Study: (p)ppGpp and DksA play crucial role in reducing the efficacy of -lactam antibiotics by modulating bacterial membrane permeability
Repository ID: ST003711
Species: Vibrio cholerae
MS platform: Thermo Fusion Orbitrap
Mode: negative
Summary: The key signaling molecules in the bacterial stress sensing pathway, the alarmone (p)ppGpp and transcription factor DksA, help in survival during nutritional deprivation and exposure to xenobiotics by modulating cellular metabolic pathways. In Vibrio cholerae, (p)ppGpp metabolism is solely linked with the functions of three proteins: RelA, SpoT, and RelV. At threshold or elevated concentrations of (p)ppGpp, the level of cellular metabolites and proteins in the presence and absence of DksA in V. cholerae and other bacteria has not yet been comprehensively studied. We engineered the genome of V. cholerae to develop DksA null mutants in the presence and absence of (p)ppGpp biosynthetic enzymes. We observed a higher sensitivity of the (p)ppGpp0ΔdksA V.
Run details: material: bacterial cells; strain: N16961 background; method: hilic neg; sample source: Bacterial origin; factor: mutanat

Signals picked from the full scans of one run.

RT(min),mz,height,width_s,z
3.12,185.057,1.6e4,7,-
3.12,217.108,1.6e4,9,-
3.12,227.961,1.6e4,7,-
3.12,351.830,1.5e4,7,-
3.12,178.952,1.2e4,12,-
3.12,227.140,1.1e4,9,-
3.12,375.131,1.1e4,28,-
3.12,159.030,1.1e4,11,-
3.12,157.014,9.2e3,7,-
3.12,324.906,8.1e3,11,-
3.12,158.912,7.7e3,131,-
3.12,278.088,7.3e3,7,-
3.12,200.174,6.8e3,158,-
3.12,93.034,6.5e3,174,-
3.12,111.009,6.4e3,32,-
3.12,207.051,6.0e3,14,-
3.12,110.025,4.6e3,30,-
3.15,241.217,2.6e4,169,-
3.15,103.004,2.6e4,55,-
3.15,297.153,2.3e4,183,-
3.15,98.967,2.3e4,34,-
3.15,225.054,2.3e4,7,-
3.15,400.836,1.0e4,16,-
3.15,262.018,9.5e3,18,-
3.15,169.877,8.1e3,34,-
3.15,255.089,7.6e3,25,-
3.15,406.950,7.5e3,152,-
3.15,207.139,6.7e3,12,-
3.15,215.010,4.5e3,20,-
3.18,242.985,3.5e4,138,-
3.18,341.027,3.3e4,7,-
3.18,359.125,3.1e4,11,-
3.18,358.998,2.5e4,7,-
3.18,205.160,2.4e4,140,-
3.18,319.045,1.9e4,7,-
3.18,430.934,1.6e4,7,-
3.18,467.244,1.4e4,147,-
3.18,432.931,1.4e4,7,-
3.18,135.045,1.4e4,179,-
3.18,197.022,1.1e4,11,-
3.18,244.982,1.1e4,89,-
3.18,244.060,9.9e3,18,-
3.18,126.017,9.8e3,122,-
3.18,433.649,8.7e3,113,-
3.18,209.854,8.1e3,87,-
3.18,227.005,6.5e3,27,-
3.18,416.848,6.2e3,14,-
3.18,474.768,6.1e3,9,-
3.21,243.135,3.4e4,9,-
3.21,129.092,3.2e4,193,-
3.21,146.966,2.8e4,82,-
3.21,359.716,1.6e4,80,-
3.21,121.944,1.6e4,78,-
3.21,162.940,1.6e4,78,-
3.21,704.357,1.5e4,78,-
3.21,706.355,1.5e4,44,-
3.21,406.212,1.2e4,7,-
3.21,141.092,1.0e4,82,-
3.21,509.578,1.0e4,25,-
3.21,672.410,8.7e3,28,-
3.21,583.511,8.0e3,14,-
3.21,229.108,6.3e3,14,-
3.21,493.605,6.1e3,32,-
3.24,119.947,5.0e4,78,-
3.24,482.559,3.0e4,80,-
3.24,480.562,2.7e4,78,-
3.24,690.381,1.5e4,80,-
3.24,616.448,1.4e4,76,-
3.24,560.487,1.2e4,67,-
3.24,708.352,1.2e4,35,-
3.24,686.387,1.1e4,43,-
3.24,762.317,9.1e3,27,-
3.24,702.360,8.3e3,30,-
3.24,139.975,8.1e3,106,-
3.24,302.746,7.9e3,37,-
3.24,598.478,6.4e3,30,-
3.24,238.801,6.4e3,73,-
3.24,524.544,5.9e3,27,-
3.24,293.066,5.9e3,9,-
3.24,778.290,5.6e3,12,-
3.24,435.646,5.5e3,37,-
3.24,641.470,5.4e3,9,-
3.24,552.498,5.4e3,18,-
3.24,208.083,5.4e3,9,-
3.24,581.514,5.2e3,18,-
3.27,408.627,3.3e4,80,-
3.27,220.971,2.8e4,80,-
3.27,634.419,1.1e4,76,-
3.27,567.537,8.3e3,11,-
3.27,766.311,7.5e3,25,-
3.27,780.287,7.2e3,25,-
3.27,544.513,7.1e3,34,-
3.27,114.934,6.6e3,76,-
3.27,970.138,5.9e3,12,-
3.27,254.968,5.7e3,46,-
3.27,636.417,4.7e3,11,-
3.30,330.700,4.6e4,82,-
3.30,141.924,2.7e4,138,-
3.30,764.314,8.7e3,25,-
3.30,175.072,7.3e3,16,-
3.30,124.001,5.5e3,18,-
3.30,208.935,5.2e3,7,-
3.30,192.968,4.6e3,9,-
3.30,345.739,4.5e3,12,-
3.30,226.816,4.5e3,34,-
3.30,748.340,4.5e3,23,-
3.33,248.973,9.2e3,218,-
3.33,276.864,6.5e3,37,-
3.33,511.576,5.3e3,71,-
3.33,166.833,5.1e3,11,-
3.33,253.827,4.9e3,23,-
3.33,222.052,4.9e3,23,-
3.36,254.080,4.9e4,9,-
3.36,256.077,1.3e4,7,-
3.36,150.002,1.2e4,239,-
3.36,281.099,1.2e4,7,-
3.36,408.947,6.3e3,23,-
3.36,324.914,6.0e3,73,-
3.36,368.025,5.8e3,19,-
3.36,93.009,5.6e3,37,-
3.36,502.657,5.4e3,32,-
3.39,248.078,9.6e3,9,-
3.39,185.155,9.4e3,186,-
3.39,412.622,7.4e3,76,-
3.39,695.485,6.5e3,37,-
3.39,118.041,5.9e3,158,-
3.39,350.797,5.4e3,23,-
3.39,112.023,4.5e3,21,-
3.42,139.023,3.2e4,216,-
3.42,171.139,3.0e4,220,-
3.42,268.071,1.4e4,25,-
3.42,452.913,1.2e4,27,-
3.42,155.911,1.2e4,69,-
3.42,676.404,6.6e3,21,-
3.42,637.527,6.3e3,19,-
3.42,694.375,6.3e3,74,-
3.42,189.861,5.8e3,12,-
3.42,566.799,5.3e3,14,-
3.42,189.040,5.2e3,11,-
3.42,256.059,5.0e3,12,-
3.42,216.908,4.9e3,21,-
3.42,968.140,4.7e3,18,-
3.45,318.720,3.5e4,80,-
3.45,99.926,1.3e4,135,-
3.45,248.174,8.9e3,177,-
3.45,158.127,6.5e3,160,-
3.45,571.131,5.9e3,18,-
3.45,143.915,5.4e3,11,-
3.45,156.067,5.1e3,27,-
3.45,400.962,4.8e3,18,-
3.48,719.488,3.8e4,7,1
3.48,745.503,2.1e4,5,-
3.48,389.291,2.0e4,218,-
3.48,392.653,1.8e4,80,-
3.48,490.869,1.4e4,25,-
3.48,417.251,1.3e4,9,-
3.48,397.080,1.2e4,21,-
3.48,115.921,1.1e4,71,-
3.48,158.939,9.5e3,23,-
3.48,166.834,8.5e3,28,-
3.48,470.580,7.5e3,73,-
3.48,128.999,6.7e3,28,-
3.48,639.524,6.4e3,18,-
3.48,711.459,6.3e3,27,-
3.48,526.542,5.3e3,12,-
3.48,223.029,5.2e3,16,-
3.48,374.682,5.1e3,50,-
3.48,450.611,5.0e3,20,-
3.48,70.946,4.7e3,9,-
3.48,278.861,4.6e3,14,-
3.48,491.659,4.5e3,16,-
3.51,135.031,1.6e4,23,-
3.51,356.219,1.5e4,12,-
3.51,182.930,1.4e4,27,-
3.51,258.146,1.2e4,28,-
3.51,450.915,1.1e4,27,-
3.51,209.949,9.5e3,23,-
3.51,618.445,8.2e3,28,-
3.51,298.752,7.6e3,73,-
3.51,399.077,7.6e3,19,-
3.51,166.835,7.5e3,46,-
3.51,492.866,7.2e3,25,-
3.51,348.925,7.0e3,147,-
3.51,184.927,6.7e3,18,-
3.51,384.831,5.7e3,66,-
3.51,487.664,5.1e3,20,-
3.54,378.980,9.9e3,25,-
3.54,292.838,9.5e3,74,-
3.54,346.928,8.9e3,60,-
3.54,376.799,7.5e3,62,-
3.54,205.065,7.3e3,16,-
3.54,454.910,6.3e3,18,-
3.54,697.483,6.1e3,12,-
3.54,713.456,5.4e3,30,-
3.54,326.752,5.3e3,67,-
3.54,250.822,5.1e3,12,-
3.54,418.934,4.7e3,16,-
3.54,169.834,4.5e3,18,-
3.57,330.069,3.1e4,27,-
3.57,365.051,1.9e4,25,-
3.57,351.035,1.8e4,25,-
3.57,325.032,1.1e4,25,-
3.57,148.941,8.3e3,20,-
3.57,424.968,6.7e3,19,-
3.57,256.822,5.8e3,23,-
3.57,226.937,5.7e3,66,-
3.57,562.804,5.0e3,19,-
3.60,341.006,4.3e4,27,1
3.60,414.939,1.8e4,25,-
3.60,376.983,1.4e4,27,-
3.60,416.936,1.3e4,27,-
3.60,488.872,1.3e4,25,-
3.60,306.051,8.5e3,25,-
3.60,564.801,7.2e3,21,-
3.60,364.773,6.9e3,71,-
3.60,157.931,6.7e3,14,-
3.60,638.734,5.1e3,16,-
3.60,519.296,5.0e3,11,-
3.60,136.863,4.8e3,12,-
3.63,719.487,2.3e4,7,-
3.63,391.021,9.0e3,113,-
3.63,108.021,8.9e3,73,-
3.63,380.889,7.9e3,160,-
3.63,398.965,7.5e3,21,-
3.63,132.967,6.3e3,11,-
3.63,102.064,6.0e3,43,-
3.63,161.842,5.0e3,32,-
3.65,483.319,1.9e4,16,-
3.65,173.057,1.4e4,14,-
3.65,231.135,1.3e4,9,-
3.65,270.791,7.5e3,67,-
3.65,285.271,4.6e3,27,-
3.68,185.057,1.5e4,16,-
3.68,215.033,9.3e3,27,-
3.68,113.061,6.6e3,131,-
3.71,521.703,6.7e3,21,-
3.71,211.851,5.1e3,43,-
3.71,260.851,5.0e3,21,-
3.74,335.881,3.4e4,23,-
3.74,213.880,6.4e3,64,-
3.74,218.030,5.8e3,18,-
3.74,321.904,5.6e3,23,-
3.77,223.975,3.5e4,23,-
3.77,232.083,2.3e4,9,-
3.77,234.004,2.1e4,21,-
3.77,151.039,1.3e4,21,-
3.77,229.049,9.4e3,19,-
3.77,382.886,7.2e3,172,-
3.77,213.985,6.8e3,14,-
3.77,225.054,6.3e3,7,-
3.77,213.038,5.8e3,19,-
3.77,523.700,5.3e3,19,-
3.77,709.539,5.1e3,19,-
3.77,119.025,4.8e3,18,-
3.80,299.905,2.5e4,23,-
3.80,307.936,1.1e4,23,-
3.80,208.001,1.1e4,23,-
3.80,281.933,1.0e4,23,-
3.80,336.159,1.0e4,11,-
3.80,633.609,8.1e3,19,-
3.80,301.902,7.2e3,19,-
3.80,371.840,7.2e3,19,-
3.80,317.965,6.0e3,23,-
3.80,559.677,5.9e3,14,-
3.80,302.066,4.8e3,23,-
3.83,319.907,2.1e4,21,-
3.83,317.910,1.9e4,21,-
3.83,248.019,1.3e4,23,-
3.83,245.975,1.2e4,19,-
3.83,294.179,1.0e4,169,-
3.83,990.106,8.4e3,73,-
3.83,352.755,7.2e3,69,-
3.83,372.988,7.0e3,128,-
3.83,108.021,6.1e3,12,-
3.83,635.607,5.6e3,19,-
3.83,416.847,5.2e3,11,-
3.83,409.814,4.8e3,18,-
3.86,133.015,4.6e4,23,-
3.86,297.907,3.4e4,23,-
3.86,259.952,2.2e4,21,-
3.86,243.978,1.8e4,21,-
3.86,193.072,1.6e4,27,-
3.86,261.949,1.4e4,23,-
3.86,130.957,1.2e4,90,-
3.86,283.786,1.0e4,64,-
3.86,388.658,8.0e3,80,-
3.86,283.931,8.0e3,19,-
3.86,182.032,7.8e3,23,-
3.86,707.542,7.8e3,21,-
3.86,208.048,7.4e3,18,-
3.86,373.837,6.9e3,21,-
3.86,144.030,6.1e3,34,-
3.86,303.933,5.5e3,19,-
3.86,112.023,4.6e3,23,-
3.86,209.998,4.5e3,11,-
3.89,171.030,3.7e4,16,-
3.89,333.884,3.2e4,23,-
3.89,188.016,2.3e4,23,-
3.89,266.090,1.4e4,27,-
3.89,337.879,1.3e4,21,-
3.89,144.045,9.6e3,167,-
3.89,180.016,8.8e3,23,-
3.89,444.247,8.8e3,11,-
3.89,282.919,7.8e3,21,-
3.89,374.802,7.4e3,71,-
3.89,390.295,6.9e3,94,-
3.89,447.770,6.8e3,18,-
3.89,557.679,5.8e3,19,-
3.89,372.690,5.2e3,32,-
3.89,173.118,4.8e3,14,-
3.89,135.050,4.7e3,78,-
3.89,378.892,4.7e3,12,-
3.89,449.767,4.6e3,14,-
3.89,519.705,4.4e3,11,-
3.92,127.040,3.1e4,25,-
3.92,102.019,2.0e4,16,-
3.92,208.986,1.6e4,16,-
3.92,225.972,1.2e4,21,-
3.92,224.166,6.5e3,105,-
3.92,202.960,4.9e3,28,-
3.95,181.048,1.7e4,21,-
3.95,710.350,6.3e3,44,-
3.95,141.056,5.5e3,43,-
3.95,298.911,4.8e3,25,-
3.98,247.170,4.7e4,185,-
3.98,211.001,1.3e4,9,-
3.98,342.726,9.7e3,73,-
3.98,286.854,7.5e3,71,-
3.98,469.303,6.9e3,11,-
3.98,260.851,5.6e3,25,-
3.98,384.884,5.3e3,32,-
3.98,258.819,5.2e3,37,-
3.98,124.001,5.1e3,23,-
3.98,676.405,4.8e3,35,-
4.01,222.968,1.0e4,76,-
4.01,136.997,7.5e3,138,-
4.01,984.115,6.3e3,74,-
4.01,766.311,5.6e3,35,-
4.01,435.646,5.5e3,32,-
4.01,493.604,5.4e3,32,-
4.04,162.842,2.5e4,41,-
4.04,164.839,2.1e4,71,-
4.04,147.030,7.2e3,7,-
4.04,343.000,6.6e3,67,-
4.04,697.483,6.3e3,37,-
4.04,468.248,5.7e3,55,-
4.04,581.514,4.9e3,11,-
4.04,536.525,4.5e3,9,-
4.07,144.066,2.3e4,11,-
4.07,285.783,1.2e4,66,-
4.07,276.825,1.1e4,74,-
4.07,177.092,1.1e4,165,-
4.07,361.713,9.6e3,78,-
4.07,164.838,7.7e3,25,-
4.07,154.037,7.1e3,53,-
4.07,762.317,6.2e3,27,-
4.07,128.999,6.1e3,34,-
4.07,277.992,5.9e3,37,-
4.07,398.846,5.5e3,25,-
4.07,711.459,5.1e3,21,-
4.07,110.025,4.9e3,43,-
4.07,102.064,4.8e3,30,-
4.10,152.035,3.4e4,190,-
4.10,259.816,2.4e4,74,-
4.10,116.972,2.1e4,82,-
4.10,93.046,2.0e4,11,-
4.10,266.796,1.5e4,71,-
4.10,357.719,1.3e4,44,-
4.10,279.233,1.2e4,177,-
4.10,314.731,1.2e4,41,-
4.10,178.044,1.1e4,37,-
4.10,248.114,9.9e3,9,-
4.10,341.745,7.1e3,78,-
4.10,234.999,7.0e3,32,-
4.10,314.885,6.4e3,69,-
4.10,120.929,6.2e3,71,-
4.10,178.943,5.7e3,30,-
4.10,491.607,5.4e3,25,-
4.10,254.968,5.4e3,35,-
4.10,202.892,5.3e3,21,-
4.10,125.929,4.9e3,27,-
4.10,322.763,4.7e3,9,-
4.10,252.819,4.7e3,32,-
4.10,473.219,4.6e3,12,-
4.10,223.029,4.5e3,21,-
4.13,257.151,3.1e4,11,-
4.13,120.928,2.6e4,80,-
4.13,290.841,1.3e4,74,-
4.13,104.954,1.1e4,73,-
4.13,166.835,8.6e3,28,-
4.13,500.659,7.0e3,80,-
4.13,145.950,7.0e3,73,-
4.13,487.664,6.9e3,25,-
4.13,276.864,6.6e3,27,-
4.13,189.861,6.4e3,32,-
4.13,992.103,6.3e3,67,-
4.13,298.757,5.7e3,60,-
4.13,350.757,5.7e3,64,-
4.13,156.066,5.3e3,12,-
4.16,278.055,1.2e4,25,-
